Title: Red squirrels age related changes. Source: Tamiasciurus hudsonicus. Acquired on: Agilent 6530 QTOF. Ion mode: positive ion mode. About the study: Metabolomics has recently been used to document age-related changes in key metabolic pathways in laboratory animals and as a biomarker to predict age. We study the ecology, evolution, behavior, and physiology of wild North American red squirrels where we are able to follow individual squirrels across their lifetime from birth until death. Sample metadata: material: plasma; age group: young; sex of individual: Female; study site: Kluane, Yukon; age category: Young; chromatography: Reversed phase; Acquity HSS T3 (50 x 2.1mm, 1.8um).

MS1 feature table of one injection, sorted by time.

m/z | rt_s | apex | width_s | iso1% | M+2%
931.765 | 1423 | 4.3e3 | 5 | - | -
893.714 | 1423 | 2.7e3 | 23 | - | -
935.738 | 1424 | 7.8e3 | 23 | - | -
900.787 | 1424 | 4.4e3 | 10 | - | -
437.359 | 1424 | 3.9e3 | 2 | 30 | -
718.583 | 1424 | 3.8e3 | 4 | 67 | -
290.928 | 1424 | 3.2e3 | 41 | - | -
953.751 | 1424 | 2.7e3 | 23 | - | -
740.565 | 1424 | 1.1e4 | 3 | 46 | -
173.961 | 1425 | 1.1e4 | 63 | - | -
581.453 | 1425 | 6.5e3 | 5 | 44 | -
122.977 | 1425 | 3.6e3 | 53 | - | -
720.529 | 1425 | 3.6e3 | 3 | - | -
750.550 | 1426 | 8.1e3 | 4 | 50 | -
379.245 | 1426 | 7.7e3 | 4 | 50 | -
781.513 | 1426 | 3.5e3 | 5 | - | -
378.246 | 1426 | 2.9e3 | 4 | - | -
785.525 | 1426 | 2.6e3 | 4 | - | -
778.540 | 1426 | 1.3e4 | 4 | - | -
800.556 | 1426 | 1.1e4 | 5 | 56 | -
138.972 | 1426 | 5.2e3 | 46 | - | -
971.743 | 1426 | 2.8e3 | 3 | - | -
800.562 | 1427 | 1.0e4 | 5 | - | -
159.982 | 1427 | 7.8e3 | 46 | - | -
492.409 | 1427 | 7.0e3 | 4 | - | -
520.440 | 1427 | 5.1e3 | 4 | 38 | -
650.511 | 1427 | 3.5e3 | 4 | 55 | -
636.460 | 1427 | 3.4e3 | 4 | 50 | -
884.609 | 1427 | 7.7e3 | 4 | 45 | -
822.564 | 1427 | 6.5e3 | 8 | 54 | -
187.983 | 1427 | 3.3e3 | 55 | - | -
862.631 | 1427 | 3.1e3 | 4 | - | -
625.413 | 1428 | 1.6e4 | 4 | - | -
774.564 | 1428 | 1.0e4 | 5 | 53 | -
796.540 | 1428 | 7.9e3 | 3 | 55 | -
926.618 | 1428 | 2.8e3 | 3 | - | -
380.268 | 1428 | 1.1e4 | 3 | 45 | -
629.478 | 1428 | 2.9e3 | 4 | - | -
776.540 | 1429 | 5.9e3 | 4 | - | -
731.570 | 1429 | 4.8e3 | 5 | 57 | -
205.988 | 1429 | 4.7e3 | 46 | - | -
469.339 | 1429 | 6.3e3 | 7 | - | -
738.549 | 1429 | 4.9e3 | 3 | 66 | -
922.758 | 1429 | 4.8e3 | 44 | - | -
653.476 | 1429 | 4.4e3 | 8 | 44 | -
185.108 | 1429 | 3.8e3 | 5 | - | -
955.763 | 1429 | 3.7e3 | 22 | 60 | -
898.780 | 1429 | 3.6e3 | 23 | - | -
97.969 | 1429 | 3.4e3 | 55 | - | -
555.387 | 1429 | 2.6e3 | 4 | - | -
101.965 | 1430 | 9.5e3 | 56 | - | -
872.770 | 1430 | 8.4e3 | 23 | 74 | -
901.753 | 1430 | 4.2e3 | 18 | - | -
849.691 | 1430 | 3.9e3 | 23 | 74 | -
704.531 | 1430 | 3.8e3 | 4 | 57 | -
599.432 | 1430 | 1.7e4 | 4 | 42 | -
907.773 | 1430 | 1.3e4 | 24 | 63 | -
677.556 | 1430 | 5.7e3 | 4 | 41 | -
491.411 | 1431 | 4.6e3 | 4 | - | -
526.447 | 1431 | 4.2e3 | 4 | - | -
798.560 | 1431 | 2.8e3 | 6 | - | -
699.559 | 1431 | 2.6e3 | 4 | 68 | -
829.564 | 1431 | 4.6e3 | 6 | - | -
777.549 | 1431 | 3.2e3 | 3 | - | -
779.537 | 1432 | 8.9e3 | 4 | - | -
559.397 | 1432 | 7.0e3 | 3 | 68 | -
393.757 | 1432 | 5.5e3 | 3 | - | -
431.354 | 1432 | 5.4e3 | 23 | 37 | -
850.545 | 1432 | 5.2e3 | 3 | 53 | 37
785.507 | 1432 | 4.4e3 | 4 | - | -
373.245 | 1432 | 4.1e3 | 4 | 54 | -
773.521 | 1432 | 3.6e3 | 3 | - | -
708.534 | 1432 | 3.5e3 | 3 | 66 | -
770.517 | 1432 | 3.0e3 | 3 | - | -
504.441 | 1432 | 2.9e3 | 17 | - | -
771.508 | 1432 | 2.8e3 | 3 | - | -
394.756 | 1432 | 2.8e3 | 4 | - | -
714.544 | 1432 | 2.7e3 | 7 | - | -
568.387 | 1432 | 2.6e3 | 4 | - | -
719.571 | 1432 | 1.4e4 | 5 | 47 | -
481.370 | 1432 | 1.1e4 | 3 | 31 | 13
741.553 | 1432 | 7.3e3 | 4 | - | -
742.542 | 1432 | 4.4e3 | 10 | - | -
459.385 | 1433 | 3.0e3 | 4 | - | -
766.539 | 1433 | 6.4e3 | 4 | 52 | -
915.741 | 1433 | 5.1e3 | 2 | 73 | 63
421.755 | 1433 | 5.0e3 | 3 | 61 | -
189.637 | 1434 | 5.5e3 | 3 | - | -
676.531 | 1434 | 4.0e3 | 4 | - | -
620.493 | 1434 | 1.8e4 | 4 | 42 | -
585.361 | 1434 | 1.2e4 | 4 | 31 | 17
578.451 | 1434 | 1.1e4 | 3 | 38 | -
762.520 | 1434 | 9.1e3 | 3 | - | -
322.680 | 1434 | 8.5e3 | 4 | - | -
74.097 | 1434 | 5.8e3 | 4 | - | -
425.341 | 1434 | 4.0e3 | 4 | - | -
343.194 | 1434 | 3.2e3 | 5 | - | -
323.185 | 1434 | 2.9e3 | 5 | - | -
524.371 | 1434 | 2.7e3 | 15 | - | -
839.572 | 1435 | 1.5e4 | 3 | 98 | -
